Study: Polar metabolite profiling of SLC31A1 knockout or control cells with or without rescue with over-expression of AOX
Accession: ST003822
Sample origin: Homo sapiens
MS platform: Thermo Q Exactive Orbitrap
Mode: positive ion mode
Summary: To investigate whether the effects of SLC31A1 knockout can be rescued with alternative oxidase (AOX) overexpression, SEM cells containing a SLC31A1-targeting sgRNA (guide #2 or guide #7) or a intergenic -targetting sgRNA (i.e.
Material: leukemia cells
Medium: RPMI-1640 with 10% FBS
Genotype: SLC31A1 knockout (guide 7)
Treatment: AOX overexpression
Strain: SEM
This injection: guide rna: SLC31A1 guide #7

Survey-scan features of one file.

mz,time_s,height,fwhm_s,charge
170.129,445,2.0e5,28,-
327.102,445,1.7e5,52,-
160.097,445,7.9e4,45,-
180.087,445,6.2e4,14,-
240.050,445,5.1e4,24,-
390.102,447,2.1e5,45,-
233.113,447,2.0e5,37,-
136.062,447,1.3e5,77,-
721.502,447,7.2e4,10,-
177.160,447,6.8e4,24,-
183.124,447,6.2e4,19,-
304.150,447,4.8e4,13,-
234.077,448,1.0e5,37,-
379.086,448,7.9e4,22,-
460.203,448,5.9e4,27,-
401.068,448,4.0e4,14,-
302.086,450,1.1e5,40,-
209.059,450,1.1e5,17,-
170.045,450,8.7e4,60,-
136.022,450,6.2e4,33,-
318.079,450,6.1e4,18,-
206.066,451,1.9e5,27,-
89.034,451,1.4e5,15,-
253.111,451,8.5e4,39,-
512.161,451,7.4e4,23,-
680.473,451,4.8e4,12,-
319.112,453,1.1e5,67,-
288.119,453,8.7e4,17,-
139.087,453,6.0e4,33,-
244.129,453,5.6e4,11,-
123.040,454,1.3e5,39,-
195.038,454,8.3e4,8,-
140.071,454,5.2e4,18,-
307.065,456,2.0e5,63,-
447.112,456,1.2e5,30,-
200.103,456,1.1e5,76,-
172.133,456,9.2e4,57,-
385.073,456,8.2e4,28,-
212.055,456,8.1e4,48,-
387.089,456,7.6e4,34,-
